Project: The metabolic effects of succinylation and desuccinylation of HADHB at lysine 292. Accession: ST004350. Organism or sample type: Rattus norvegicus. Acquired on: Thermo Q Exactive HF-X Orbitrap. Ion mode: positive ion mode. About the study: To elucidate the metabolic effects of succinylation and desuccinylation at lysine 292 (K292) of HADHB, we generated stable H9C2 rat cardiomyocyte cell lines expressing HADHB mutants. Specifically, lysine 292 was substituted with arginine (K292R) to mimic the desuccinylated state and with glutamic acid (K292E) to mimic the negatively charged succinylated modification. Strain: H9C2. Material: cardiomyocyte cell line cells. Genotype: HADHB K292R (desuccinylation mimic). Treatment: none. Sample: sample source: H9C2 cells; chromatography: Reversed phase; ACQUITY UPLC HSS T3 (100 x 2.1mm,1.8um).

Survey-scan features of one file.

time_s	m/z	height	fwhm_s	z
104	309.8713	1.2e6	10	-
104	85.5908	1.2e6	19	-
104	144.0805	8.1e6	8	-
104	185.0489	5.8e6	8	-
104	214.9876	5.1e6	59	-
104	438.9009	3.2e6	7	3
104	105.0703	3.1e6	12	-
104	209.0922	2.9e6	10	-
104	140.0021	2.5e6	90	-
104	300.5113	2.2e6	6	-
104	115.0391	2.0e6	13	-
104	113.0965	1.7e6	7	-
104	169.1223	1.6e6	47	-
104	138.0550	1.4e6	17	-
104	94.1040	1.4e6	28	-
104	161.0959	1.3e6	16	-
105	148.0757	1.7e6	10	-
105	171.1379	1.3e6	47	-
105	102.1114	1.1e6	15	-
105	173.1173	1.1e6	8	-
106	329.4275	1.8e6	4	-
106	355.0703	1.8e6	42	-
106	88.0222	1.5e6	10	-
106	121.0285	1.3e6	26	-
106	211.0544	1.1e6	5	-
107	201.4610	6.7e6	6	3
107	128.0710	2.9e6	86	-
107	127.0502	2.3e6	10	-
107	153.9792	1.0e6	10	-
107	100.5105	9.7e5	21	-
107	149.0162	8.1e5	8	-
107	591.9816	3.3e6	66	-
107	301.6872	1.4e6	10	-
107	109.0453	1.2e6	13	-
107	83.0862	1.1e6	21	-
107	520.1403	1.0e6	26	-
108	328.1379	2.3e6	10	-
108	237.0870	1.5e6	5	-
108	597.9078	1.0e6	23	-
108	123.1001	1.0e6	13	-
108	112.0509	9.2e5	23	-
109	343.8651	6.1e6	7	3
109	102.6173	3.6e6	37	-
109	280.1630	3.5e6	134	-
109	252.1545	1.7e6	2	-
109	299.0619	7.7e5	10	-
109	85.0515	7.6e5	10	-
109	154.9784	7.2e5	8	-
110	212.1182	5.9e6	7	3
110	85.0766	2.1e6	3	-
110	177.1028	1.7e6	9	-
110	387.6981	1.3e6	5	-
110	145.1223	1.0e6	19	-
110	158.0813	8.7e5	24	-
110	137.0962	8.2e5	10	-
110	271.6683	5.8e6	6	2
110	224.6315	2.8e6	7	2
110	235.4872	2.0e6	9	-
110	96.0451	1.2e6	5	-
110	265.1531	1.1e6	7	-
110	139.9824	1.1e6	25	-
110	225.1492	1.1e6	7	-
110	221.0924	1.0e6	10	-
110	310.8553	9.8e5	4	-
110	279.1331	8.3e5	10	-
110	116.1075	8.2e5	8	-
111	277.1498	2.6e6	13	2
111	108.0449	1.4e6	96	-
111	317.6747	1.4e6	8	-
111	180.1177	8.2e5	5	-
111	193.9306	8.1e5	9	-
111	537.1658	8.0e5	7	-
111	125.0599	7.7e5	23	-
111	96.9224	7.3e5	14	-
112	620.9341	6.4e6	62	-
112	304.1830	4.9e6	6	3
112	186.9953	1.8e6	34	-
112	239.0904	1.2e6	51	-
112	268.9979	1.1e6	20	-
112	216.6448	1.1e6	6	-
112	146.0193	1.0e6	25	-
112	127.0871	8.7e5	22	-
112	332.9337	7.8e5	8	-
112	428.7255	7.5e5	5	-
112	133.1057	7.4e5	16	-
113	195.0056	2.8e6	91	-
113	329.1996	1.3e6	4	-
113	383.9775	1.3e6	4	-
113	258.8110	1.2e6	6	-
113	156.1385	9.3e5	21	-
113	215.0485	7.6e5	7	-
113	267.1088	8.4e6	6	-
113	257.1605	4.7e6	4	-
113	253.1442	3.2e6	5	-
113	262.1732	2.0e6	6	3
113	401.2126	1.9e6	4	3
113	195.1145	1.9e6	7	-
113	310.1750	1.9e6	8	3
113	286.4944	1.6e6	4	-
113	175.0867	9.6e5	8	-
